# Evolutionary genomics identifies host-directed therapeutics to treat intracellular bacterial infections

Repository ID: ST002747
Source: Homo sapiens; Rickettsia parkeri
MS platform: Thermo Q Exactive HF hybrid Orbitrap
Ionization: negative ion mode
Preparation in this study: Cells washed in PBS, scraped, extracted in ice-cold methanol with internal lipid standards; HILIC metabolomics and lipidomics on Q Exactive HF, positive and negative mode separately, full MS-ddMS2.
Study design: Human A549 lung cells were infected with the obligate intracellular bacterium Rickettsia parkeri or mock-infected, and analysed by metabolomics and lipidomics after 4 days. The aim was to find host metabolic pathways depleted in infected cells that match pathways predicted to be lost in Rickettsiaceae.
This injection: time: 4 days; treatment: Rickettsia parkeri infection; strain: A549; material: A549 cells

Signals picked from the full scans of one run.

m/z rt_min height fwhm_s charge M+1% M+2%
816.6121 5.97 4.5e5 7 1 40 -
926.6122 5.97 2.9e5 4 - - -
570.5103 5.97 2.3e5 2 - - -
1589.1862 5.97 2.2e5 4 - - -
596.2531 5.97 2.2e5 3 - - -
785.5840 5.97 1.9e5 4 - - -
566.5160 5.98 6.8e5 4 1 39 -
407.3893 5.98 3.6e5 5 - - -
1552.1308 5.99 5.8e5 5 - - -
597.4738 5.99 3.5e5 3 - - -
572.4328 5.99 3.2e5 4 1 38 -
760.5145 5.99 2.6e5 8 - - -
912.5965 5.99 2.4e5 6 - - -
638.3327 5.99 5.6e5 4 - - -
836.4205 5.99 3.3e5 7 - - -
1508.1052 5.99 2.9e5 5 1 69 -
563.5165 5.99 2.4e5 4 - - -
812.5442 5.99 2.0e5 7 - - -
654.5392 5.99 1.8e5 8 - - -
1254.0350 6.00 4.0e5 3 1 99 44
877.6162 6.00 2.5e5 6 - - -
920.6388 6.00 1.7e5 5 - - -
1561.1352 6.00 1.7e5 8 - - -
854.6323 6.01 1.0e6 7 1 61 -
460.3470 6.01 6.3e5 4 - - -
824.4207 6.01 4.0e5 8 1 42 -
862.5983 6.01 2.5e5 3 1 58 -
808.5996 6.01 1.9e5 4 - - -
792.5800 6.02 7.3e5 4 1 38 -
706.3408 6.02 2.0e5 3 - - -
1486.1148 6.02 2.0e5 3 - - -
803.5646 6.02 1.8e5 4 - - -
812.5824 6.02 1.2e6 5 1 63 -
1502.1172 6.02 1.1e6 5 1 103 53
800.5584 6.02 6.3e5 4 - - -
1476.1001 6.02 4.7e5 4 1 89 50
838.4350 6.02 3.6e5 10 - - -
876.6136 6.02 3.3e5 5 - - -
1466.0609 6.02 2.4e5 4 1 109 -
688.5217 6.02 2.0e5 4 - - -
434.3385 6.02 1.8e5 10 - - -
798.3681 6.03 8.2e5 4 1 55 -
762.5443 6.03 2.5e5 5 1 51 -
1512.1284 6.03 2.1e5 4 - - -
784.3521 6.04 7.0e5 4 1 45 -
1442.0593 6.04 3.3e5 4 1 94 69
686.5137 6.05 1.7e6 5 1 46 -
798.5294 6.05 3.2e5 4 - - -
802.5618 6.05 2.6e5 8 - - -
781.3526 6.05 2.6e5 4 - - -
416.0221 6.05 2.1e5 7 - - -
280.2363 6.05 2.0e5 6 - - -
623.4888 6.05 1.2e6 11 - - -
1434.0540 6.05 1.1e6 4 1 95 49
1528.1299 6.05 6.0e5 7 1 88 59
301.7864 6.05 5.5e5 7 - - -
703.5523 6.05 3.1e5 9 - - -
716.1773 6.05 2.6e5 4 - - -
1249.8160 6.05 2.2e5 4 - - -
1560.1344 6.05 1.9e5 6 - - -
917.6145 6.06 1.4e6 5 1 56 20
608.5270 6.06 1.0e6 5 1 48 -
853.6131 6.06 8.7e5 7 - - -
1460.0700 6.06 5.7e5 5 1 88 38
605.5275 6.06 3.5e5 5 - - -
591.5735 6.06 3.2e5 5 1 56 -
622.5427 6.07 1.5e6 5 1 38 -
838.5980 6.07 7.0e5 6 1 46 -
562.5210 6.07 2.5e5 5 - - -
624.4928 6.08 4.1e5 10 - - -
606.4747 6.08 2.2e5 9 - - -
765.3582 6.08 2.8e5 5 - - -
235.1210 6.08 1.8e5 7 - - -
819.6368 6.08 1.8e5 8 - - -
1486.0830 6.09 1.2e6 5 - - -
1552.1316 6.09 1.0e6 5 1 84 55
782.3722 6.09 1.0e6 4 1 42 -
768.3582 6.09 7.9e5 5 1 37 -
766.1379 6.09 4.5e5 4 1 41 -
1578.1488 6.09 4.5e5 5 1 92 -
1492.0773 6.09 3.4e5 6 1 105 78
1518.0916 6.09 2.9e5 3 - - -
1540.1331 6.09 2.6e5 4 1 98 -
702.5460 6.09 2.0e5 2 - - -
577.4149 6.09 1.9e5 3 - - -
848.5434 6.10 3.8e5 6 - - -
445.3539 6.10 2.7e5 22 - - -
817.6180 6.10 1.8e5 4 - - -
720.3346 6.11 6.1e5 5 1 32 -
766.9265 6.11 5.9e5 6 1 53 -
1135.7205 6.11 2.7e5 6 1 73 -
1562.1461 6.11 2.6e5 5 - - -
772.5214 6.11 2.0e5 3 - - -
829.5421 6.11 1.8e5 6 - - -
439.3066 6.11 3.1e5 24 - - -
437.2909 6.11 3.1e5 22 - - -
672.4159 6.11 2.0e5 12 - - -
508.3763 6.11 1.9e5 10 - - -
878.6308 6.12 5.3e5 6 1 45 -
766.1745 6.12 4.6e5 4 - - -
759.5685 6.12 4.5e5 5 - - -
1488.0968 6.12 3.4e5 3 - - -
1580.1549 6.12 2.0e5 6 - - -
864.6146 6.13 2.9e5 5 1 66 -
849.5462 6.13 2.8e5 6 - - -
681.5667 6.14 2.7e5 8 - - -
604.4595 6.14 1.6e6 5 - - -
794.5617 6.14 5.1e5 8 - - -
1538.1514 6.14 2.7e5 5 - - -
1487.1237 6.15 9.5e5 3 - - -
301.7941 6.15 5.6e5 3 - - -
529.4628 6.15 5.6e5 5 1 42 -
742.1721 6.15 1.8e5 7 - - -
471.3845 6.16 2.7e5 4 - - -
1514.1437 6.16 2.4e5 4 - - -
637.5034 6.16 1.9e5 7 - - -
824.5442 6.16 2.0e5 10 - - -
1462.1219 6.17 6.0e5 5 1 109 46
605.4635 6.17 5.7e5 4 - - -
1523.1815 6.17 4.2e5 4 - - -
770.9603 6.17 3.0e5 5 2 94 -
840.6141 6.18 1.7e6 6 1 55 -
598.5172 6.18 1.2e6 4 1 35 -
785.5828 6.18 9.8e5 5 1 67 -
637.4692 6.18 4.1e5 4 1 54 -
1436.1061 6.18 2.9e5 3 1 72 -
894.6239 6.18 2.7e5 7 1 63 -
720.3561 6.18 2.4e5 2 - - -
729.5646 6.18 2.2e5 4 - - -
706.3406 6.18 1.9e5 3 - - -
620.4559 6.18 1.9e5 4 - - -
1282.0676 6.18 1.9e5 2 - - -
1546.1731 6.18 1.8e5 3 1 105 -
652.5158 6.19 3.9e5 4 - - -
705.5647 6.19 3.7e5 5 - - -
535.5213 6.19 3.2e5 6 1 51 -
571.4981 6.19 3.0e5 3 - - -
880.6466 6.19 3.0e5 5 1 69 -
704.5256 6.19 2.2e5 4 - - -
619.5543 6.19 2.0e5 4 - - -
1485.1671 6.19 1.9e5 3 - - -
1539.1577 6.19 1.9e5 5 - - -
853.6155 6.20 1.1e6 5 - - -
838.5978 6.20 1.1e6 5 - - -
712.5300 6.20 9.8e5 11 1 37 -
601.5173 6.20 9.3e5 4 1 41 -
538.5210 6.20 8.9e5 5 - - -
649.5082 6.20 7.5e5 12 1 47 -
811.5994 6.20 4.5e5 10 1 45 -
1482.9051 6.20 3.8e5 4 1 75 51
1548.1936 6.20 3.4e5 4 1 68 -
943.6297 6.20 3.2e5 5 1 79 -
679.5524 6.20 3.1e5 16 - - -
763.5483 6.20 2.8e5 6 - - -
574.4979 6.20 2.8e5 4 - - -
1508.1638 6.20 2.7e5 3 1 81 94
1518.1088 6.20 2.5e5 4 1 69 -
760.5156 6.20 2.3e5 6 - - -
837.6139 6.20 2.2e5 4 - - -
269.2487 6.20 1.9e5 13 - - -
779.6444 6.20 1.8e5 2 - - -
301.7893 6.20 6.9e5 6 - - -
1264.0565 6.20 5.8e5 3 1 75 25
1468.0783 6.20 4.6e5 5 1 103 -
623.4535 6.20 3.7e5 4 - - -
1261.0566 6.20 2.8e5 4 - - -
1498.1775 6.20 2.5e5 3 1 126 -
796.3892 6.20 2.5e5 4 - - -
1283.0694 6.20 1.7e5 4 - - -
1444.1123 6.21 7.6e5 4 1 106 53
704.5601 6.21 5.6e5 5 - - -
834.6152 6.21 4.4e5 5 - - -
1524.1940 6.22 5.0e5 4 1 77 51
1279.8259 6.22 4.5e5 5 1 65 38
622.5429 6.22 4.4e5 4 - - -
812.3836 6.22 3.9e5 4 1 38 -
539.5239 6.22 3.9e5 4 - - -
763.5880 6.22 2.8e5 4 - - -
1500.0801 6.22 2.4e5 4 1 99 72
909.5822 6.22 2.3e5 4 - - -
770.3377 6.22 1.9e5 3 - - -
1450.0640 6.22 7.0e5 4 1 108 48
839.6011 6.22 6.6e5 5 - - -
1494.1212 6.22 5.0e5 5 1 96 -
730.3975 6.22 2.9e5 5 - - -
810.4036 6.22 2.6e5 4 - - -
826.4000 6.23 3.7e5 4 - - -
277.2172 6.23 2.0e5 15 - - -
1520.1414 6.24 4.2e5 4 1 95 -
1470.1300 6.25 1.7e6 4 1 103 53
731.5802 6.25 3.8e5 6 - - -
1476.0809 6.25 3.6e5 4 1 97 55
1498.1505 6.25 3.4e5 14 - - -
800.5607 6.25 2.4e5 6 1 63 -
549.5009 6.25 2.2e5 3 - - -
806.5331 6.25 1.9e5 6 - - -
632.4907 6.25 1.9e5 4 - - -
1488.1383 6.25 7.0e5 4 1 77 41
566.5160 6.25 5.6e5 4 1 36 -
1553.2159 6.25 2.2e5 4 - - -
